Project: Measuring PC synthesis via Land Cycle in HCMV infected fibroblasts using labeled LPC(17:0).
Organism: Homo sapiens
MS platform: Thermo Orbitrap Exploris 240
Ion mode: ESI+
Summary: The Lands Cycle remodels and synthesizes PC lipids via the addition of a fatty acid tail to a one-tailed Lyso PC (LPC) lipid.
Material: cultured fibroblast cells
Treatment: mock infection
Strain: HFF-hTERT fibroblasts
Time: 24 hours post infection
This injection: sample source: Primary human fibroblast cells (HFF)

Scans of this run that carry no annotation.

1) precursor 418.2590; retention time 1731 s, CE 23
<peaks>
99.127 → 80
160.016 → 84
238.931 → 78
282.904 → 91
286.981 → 89
377.173 → 100
</peaks>

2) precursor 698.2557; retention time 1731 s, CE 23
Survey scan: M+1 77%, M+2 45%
<peaks>
183.147 → 93
263.118 → 90
428.020 → 100
538.286 → 83
</peaks>

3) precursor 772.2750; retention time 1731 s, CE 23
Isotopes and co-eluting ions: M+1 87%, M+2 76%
<peaks>
80.948 → 51
94.023 → 46
149.150 → 41
158.799 → 46
163.005 → 50
172.070 → 54
175.807 → 48
202.066 → 100
271.809 → 58
383.873 → 46
577.052 → 51
627.498 → 57
</peaks>

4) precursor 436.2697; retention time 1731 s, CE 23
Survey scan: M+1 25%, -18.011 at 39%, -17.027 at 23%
<peaks>
50.445 → 82
51.608 → 89
54.696 → 79
59.205 → 89
66.422 → 82
67.137 → 88
72.231 → 86
82.321 → 88
83.125 → 81
85.382 → 79
209.020 → 100
302.628 → 90
</peaks>

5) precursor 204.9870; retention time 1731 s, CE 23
<peaks>
77.059 → 10
88.978 → 16
106.898 → 10
204.987 → 100
</peaks>

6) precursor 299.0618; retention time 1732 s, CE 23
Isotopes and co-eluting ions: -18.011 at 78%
<peaks>
54.074 → 97
68.039 → 100
73.049 → 95
133.987 → 100
136.012 → 94
292.226 → 95
</peaks>

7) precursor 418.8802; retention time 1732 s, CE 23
<peaks>
61.610 → 43
69.356 → 41
78.296 → 45
78.483 → 41
116.080 → 52
143.140 → 44
202.066 → 100
227.728 → 44
</peaks>

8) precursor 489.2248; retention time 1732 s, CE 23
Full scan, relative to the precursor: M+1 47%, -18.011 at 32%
<peaks>
164.181 → 9
308.670 → 10
341.757 → 9
381.680 → 10
390.482 → 9
431.764 → 10
433.253 → 9
489.225 → 100
</peaks>

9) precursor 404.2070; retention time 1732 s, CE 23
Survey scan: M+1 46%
<peaks>
73.482 → 78
80.668 → 66
90.726 → 100
129.467 → 79
137.383 → 77
149.473 → 73
205.995 → 75
263.763 → 75
307.424 → 87
367.041 → 80
</peaks>

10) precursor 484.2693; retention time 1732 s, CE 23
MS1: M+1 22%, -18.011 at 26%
<peaks>
75.898 → 100
106.964 → 91
126.964 → 85
166.080 → 93
423.317 → 85
</peaks>

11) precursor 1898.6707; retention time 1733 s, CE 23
<peaks>
155.405 → 95
172.421 → 100
204.957 → 81
210.397 → 80
318.390 → 76
436.014 → 96
582.836 → 92
721.401 → 87
1076.068 → 93
1399.386 → 94
</peaks>

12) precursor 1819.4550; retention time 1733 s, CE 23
<peaks>
157.437 → 84
177.594 → 76
221.556 → 88
308.819 → 78
410.237 → 78
542.661 → 80
816.419 → 100
906.045 → 90
1263.486 → 86
1433.158 → 98
1454.596 → 93
1705.780 → 89
1727.323 → 94
1760.894 → 99
</peaks>

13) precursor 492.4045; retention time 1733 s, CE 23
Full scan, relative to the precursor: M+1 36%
<peaks>
63.948 → 100
79.111 → 81
188.912 → 89
396.081 → 84
446.477 → 81
</peaks>

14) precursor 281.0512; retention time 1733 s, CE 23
<peaks>
93.084 → 47
93.100 → 52
99.132 → 48
202.066 → 79
281.051 → 100
</peaks>

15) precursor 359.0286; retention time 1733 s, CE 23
<peaks>
57.023 → 98
68.949 → 100
76.909 → 88
305.266 → 93
</peaks>

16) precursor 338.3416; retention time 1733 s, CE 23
<peaks>
57.548 → 42
59.756 → 40
63.485 → 43
80.566 → 45
84.508 → 50
158.399 → 41
187.311 → 38
191.597 → 44
193.482 → 38
195.173 → 40
213.623 → 47
338.342 → 100
</peaks>

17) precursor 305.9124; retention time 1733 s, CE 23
<peaks>
50.044 → 84
52.971 → 79
53.899 → 100
93.954 → 81
110.100 → 79
181.147 → 94
190.045 → 88
</peaks>

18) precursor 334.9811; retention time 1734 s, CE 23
<peaks>
87.806 → 59
90.361 → 63
135.662 → 57
142.545 → 59
182.772 → 59
191.112 → 59
205.024 → 100
223.339 → 58
</peaks>

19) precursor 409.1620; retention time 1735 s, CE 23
<peaks>
52.991 → 31
56.071 → 33
84.060 → 30
234.856 → 39
244.803 → 33
252.812 → 33
392.107 → 33
409.163 → 100
</peaks>

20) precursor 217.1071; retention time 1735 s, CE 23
<peaks>
54.014 → 17
96.909 → 16
155.070 → 22
217.107 → 100
</peaks>

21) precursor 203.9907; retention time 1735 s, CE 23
<peaks>
68.977 → 16
78.105 → 14
88.978 → 19
101.040 → 13
119.098 → 15
123.026 → 14
202.066 → 24
203.991 → 100
</peaks>

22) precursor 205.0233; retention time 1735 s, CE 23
<peaks>
204.888 → 11
204.987 → 95
205.023 → 100
205.086 → 12
205.098 → 14
205.122 → 20
205.158 → 12
</peaks>

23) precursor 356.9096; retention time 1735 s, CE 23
<peaks>
114.108 → 86
181.221 → 98
286.901 → 82
353.685 → 100
</peaks>

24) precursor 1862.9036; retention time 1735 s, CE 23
<peaks>
165.725 → 53
165.735 → 57
174.273 → 59
202.089 → 100
481.672 → 67
622.664 → 61
1011.134 → 61
1188.991 → 67
1195.594 → 58
1280.940 → 68
1323.423 → 75
1849.592 → 64
</peaks>

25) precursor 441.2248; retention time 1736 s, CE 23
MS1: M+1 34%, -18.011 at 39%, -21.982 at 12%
<peaks>
74.973 → 4
117.030 → 4
131.003 → 5
145.147 → 5
177.119 → 4
288.868 → 4
362.826 → 4
441.224 → 100
</peaks>

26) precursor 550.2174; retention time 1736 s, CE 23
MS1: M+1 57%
<peaks>
68.444 → 78
68.614 → 80
97.244 → 88
113.396 → 87
117.567 → 77
148.534 → 89
166.409 → 90
176.525 → 100
216.406 → 82
224.507 → 86
354.934 → 91
434.681 → 85
</peaks>

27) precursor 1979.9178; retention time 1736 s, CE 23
<peaks>
191.640 → 50
199.071 → 52
202.089 → 100
220.564 → 56
239.898 → 51
240.083 → 50
257.473 → 57
257.563 → 56
335.173 → 48
336.326 → 57
345.807 → 54
421.527 → 51
</peaks>

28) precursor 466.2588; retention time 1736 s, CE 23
<peaks>
201.081 → 100
208.260 → 84
230.901 → 95
243.218 → 94
254.054 → 91
300.841 → 98
</peaks>

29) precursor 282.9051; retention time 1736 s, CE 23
<peaks>
72.910 → 57
107.000 → 54
141.165 → 69
147.049 → 54
152.049 → 52
155.899 → 55
180.007 → 59
200.927 → 53
202.066 → 100
214.906 → 56
</peaks>

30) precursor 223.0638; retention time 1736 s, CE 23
<peaks>
81.022 → 13
191.975 → 15
202.066 → 28
223.064 → 100
</peaks>

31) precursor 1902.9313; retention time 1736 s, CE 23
<peaks>
157.063 → 87
255.830 → 98
258.506 → 97
271.594 → 93
357.415 → 90
567.902 → 98
634.488 → 100
669.485 → 99
682.684 → 89
714.962 → 83
731.190 → 93
1140.394 → 93
1794.462 → 93
</peaks>

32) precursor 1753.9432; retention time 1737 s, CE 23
<peaks>
161.935 → 80
388.038 → 90
974.703 → 100
1253.317 → 91
</peaks>

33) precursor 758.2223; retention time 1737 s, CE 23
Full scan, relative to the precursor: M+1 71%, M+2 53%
<peaks>
80.948 → 5
124.158 → 5
149.045 → 11
167.056 → 10
221.085 → 19
225.043 → 8
239.095 → 20
281.051 → 28
295.103 → 5
299.062 → 100
299.082 → 9
341.018 → 11
355.070 → 47
359.028 → 44
415.036 → 47
429.089 → 62
503.108 → 51
758.219 → 11
</peaks>

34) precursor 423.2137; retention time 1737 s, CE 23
<peaks>
106.943 → 12
202.993 → 12
236.996 → 13
423.214 → 100
</peaks>

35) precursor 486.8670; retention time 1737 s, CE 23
<peaks>
107.036 → 100
126.138 → 98
139.835 → 84
215.829 → 94
453.345 → 94
</peaks>

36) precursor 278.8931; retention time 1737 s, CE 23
<peaks>
138.832 → 58
202.066 → 100
208.787 → 46
</peaks>

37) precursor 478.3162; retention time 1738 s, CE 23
<peaks>
108.026 → 89
138.016 → 76
172.076 → 74
226.759 → 71
427.179 → 100
</peaks>

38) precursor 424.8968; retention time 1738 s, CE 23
<peaks>
52.008 → 75
61.083 → 73
73.957 → 68
163.939 → 70
229.828 → 100
240.186 → 71
370.972 → 66
</peaks>

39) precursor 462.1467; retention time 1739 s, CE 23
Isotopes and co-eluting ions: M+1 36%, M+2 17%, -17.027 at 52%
<peaks>
90.938 → 92
164.050 → 92
182.826 → 97
232.281 → 100
266.759 → 91
326.361 → 92
</peaks>

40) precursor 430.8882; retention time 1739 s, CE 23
<peaks>
95.006 → 37
107.938 → 37
208.082 → 37
218.220 → 35
361.027 → 100
</peaks>

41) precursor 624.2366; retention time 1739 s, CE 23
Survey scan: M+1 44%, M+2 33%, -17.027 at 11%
<peaks>
182.128 → 58
185.182 → 61
202.066 → 100
288.858 → 64
</peaks>

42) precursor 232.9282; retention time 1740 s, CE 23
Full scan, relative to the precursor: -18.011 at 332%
<peaks>
69.905 → 62
202.066 → 100
232.929 → 55
</peaks>

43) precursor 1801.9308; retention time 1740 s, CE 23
<peaks>
271.295 → 91
341.663 → 100
465.343 → 83
561.886 → 88
605.788 → 89
618.256 → 91
</peaks>

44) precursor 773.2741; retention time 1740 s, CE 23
<peaks>
133.082 → 96
151.982 → 89
230.858 → 100
311.722 → 91
</peaks>

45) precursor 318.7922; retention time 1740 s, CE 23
<peaks>
56.626 → 100
56.777 → 65
77.110 → 66
78.849 → 76
80.809 → 66
80.931 → 60
81.169 → 59
81.172 → 76
83.455 → 67
138.469 → 61
161.315 → 68
194.810 → 71
</peaks>

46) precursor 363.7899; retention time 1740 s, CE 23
<peaks>
52.946 → 57
70.035 → 60
81.901 → 54
110.025 → 53
110.976 → 59
181.212 → 57
202.066 → 100
268.698 → 58
303.096 → 60
</peaks>

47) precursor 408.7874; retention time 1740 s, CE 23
<peaks>
52.093 → 80
54.965 → 100
65.099 → 79
66.506 → 91
66.508 → 84
68.734 → 87
91.616 → 96
103.539 → 98
123.757 → 80
136.293 → 79
149.676 → 79
184.290 → 93
341.553 → 91
</peaks>

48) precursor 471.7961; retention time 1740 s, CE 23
<peaks>
54.005 → 79
173.814 → 100
230.789 → 100
267.146 → 94
</peaks>

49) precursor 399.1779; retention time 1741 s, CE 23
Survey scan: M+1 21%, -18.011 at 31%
<peaks>
101.004 → 3
184.863 → 3
216.989 → 2
373.330 → 2
399.178 → 100
</peaks>

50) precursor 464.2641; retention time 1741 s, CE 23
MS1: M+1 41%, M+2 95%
<peaks>
54.383 → 87
66.186 → 82
92.839 → 100
99.275 → 93
109.161 → 84
150.359 → 87
219.328 → 85
</peaks>

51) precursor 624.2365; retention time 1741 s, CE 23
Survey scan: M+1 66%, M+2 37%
<peaks>
66.229 → 100
75.071 → 93
96.356 → 87
101.471 → 79
185.352 → 76
203.411 → 93
256.979 → 92
343.548 → 83
359.547 → 89
361.350 → 90
</peaks>

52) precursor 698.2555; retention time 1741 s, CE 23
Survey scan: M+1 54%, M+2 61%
<peaks>
181.015 → 39
215.063 → 34
221.084 → 35
239.096 → 64
256.769 → 39
295.104 → 100
346.074 → 37
369.122 → 68
447.880 → 36
550.010 → 43
653.773 → 37
</peaks>

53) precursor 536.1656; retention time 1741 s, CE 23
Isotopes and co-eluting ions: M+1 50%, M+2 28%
<peaks>
74.001 → 18
125.043 → 18
170.094 → 16
178.853 → 16
238.878 → 20
281.050 → 18
299.062 → 100
311.231 → 16
405.458 → 17
415.035 → 29
503.109 → 30
</peaks>

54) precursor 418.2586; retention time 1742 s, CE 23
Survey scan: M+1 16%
<peaks>
50.708 → 78
61.641 → 78
62.680 → 85
63.566 → 100
72.675 → 90
80.136 → 81
86.670 → 81
87.183 → 89
91.382 → 81
96.435 → 75
98.525 → 91
100.142 → 87
102.004 → 95
108.299 → 75
113.570 → 93
122.799 → 82
149.070 → 86
299.540 → 97
</peaks>

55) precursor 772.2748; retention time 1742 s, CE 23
<peaks>
136.841 → 46
183.106 → 44
202.066 → 100
234.269 → 51
295.104 → 58
426.929 → 49
590.504 → 63
</peaks>

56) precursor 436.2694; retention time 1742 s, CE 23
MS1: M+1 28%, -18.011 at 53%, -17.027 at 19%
<peaks>
76.005 → 79
119.107 → 85
144.068 → 76
184.885 → 77
395.354 → 100
</peaks>

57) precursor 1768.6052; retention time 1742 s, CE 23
<peaks>
153.554 → 90
282.952 → 87
331.571 → 87
341.382 → 88
415.433 → 100
419.736 → 81
456.054 → 81
525.577 → 92
616.413 → 90
1463.739 → 88
</peaks>

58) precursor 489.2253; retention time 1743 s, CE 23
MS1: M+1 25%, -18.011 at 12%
<peaks>
64.946 → 5
85.106 → 6
281.264 → 7
320.047 → 7
418.994 → 7
489.224 → 100
</peaks>

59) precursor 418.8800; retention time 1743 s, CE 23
<peaks>
76.045 → 55
202.066 → 100
277.727 → 47
282.906 → 52
292.770 → 49
318.199 → 43
356.166 → 58
372.985 → 46
</peaks>

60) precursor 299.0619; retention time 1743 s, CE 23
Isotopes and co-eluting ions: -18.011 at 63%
<peaks>
115.965 → 41
131.906 → 42
166.007 → 55
202.066 → 100
299.061 → 71
</peaks>

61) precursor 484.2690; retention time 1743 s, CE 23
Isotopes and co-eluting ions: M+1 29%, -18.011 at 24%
<peaks>
202.066 → 100
240.115 → 52
258.081 → 60
274.859 → 61
</peaks>

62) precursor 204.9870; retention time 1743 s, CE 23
<peaks>
45.984 → 11
79.016 → 12
204.987 → 100
</peaks>

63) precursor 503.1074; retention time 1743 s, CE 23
<peaks>
63.035 → 21
85.961 → 24
100.897 → 25
141.008 → 23
149.045 → 27
171.051 → 23
281.052 → 35
299.062 → 100
350.310 → 22
408.718 → 24
415.037 → 82
</peaks>

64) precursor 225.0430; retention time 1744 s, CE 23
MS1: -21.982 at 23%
<peaks>
50.006 → 41
104.041 → 42
114.970 → 35
167.081 → 43
225.043 → 100
</peaks>

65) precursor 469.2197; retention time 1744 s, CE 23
<peaks>
55.440 → 20
70.951 → 22
72.471 → 19
89.771 → 21
90.778 → 18
126.204 → 22
130.190 → 22
134.066 → 20
179.447 → 20
203.334 → 24
375.532 → 19
469.219 → 100
</peaks>

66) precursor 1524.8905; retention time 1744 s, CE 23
<peaks>
202.089 → 100
203.832 → 49
205.052 → 49
215.664 → 50
743.918 → 61
763.006 → 60
889.210 → 55
1201.545 → 56
1301.254 → 62
</peaks>

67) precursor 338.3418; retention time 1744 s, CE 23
<peaks>
88.978 → 28
156.109 → 27
245.828 → 22
338.342 → 100
</peaks>

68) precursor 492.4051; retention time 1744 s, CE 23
<peaks>
68.997 → 91
81.039 → 92
89.004 → 94
328.045 → 96
385.022 → 100
414.737 → 100
</peaks>

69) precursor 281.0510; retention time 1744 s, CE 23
<peaks>
89.066 → 50
145.906 → 46
190.226 → 44
202.066 → 100
267.312 → 46
281.050 → 91
</peaks>

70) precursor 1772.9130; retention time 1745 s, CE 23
<peaks>
169.132 → 51
202.066 → 100
235.796 → 46
284.144 → 55
293.060 → 51
316.347 → 51
378.267 → 45
509.393 → 53
944.142 → 57
981.075 → 53
</peaks>

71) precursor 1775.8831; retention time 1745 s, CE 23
<peaks>
174.524 → 86
208.351 → 80
209.512 → 100
243.357 → 99
306.707 → 97
348.303 → 91
618.597 → 100
1149.280 → 93
</peaks>

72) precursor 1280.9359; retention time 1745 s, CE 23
<peaks>
185.781 → 90
285.688 → 94
373.912 → 96
391.433 → 92
862.935 → 95
922.795 → 92
992.899 → 100
</peaks>

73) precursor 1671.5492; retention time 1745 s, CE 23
<peaks>
206.570 → 82
229.721 → 84
298.514 → 86
301.906 → 95
472.102 → 100
692.429 → 88
1125.881 → 89
</peaks>

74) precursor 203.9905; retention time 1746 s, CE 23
<peaks>
73.988 → 14
81.885 → 14
203.990 → 100
</peaks>
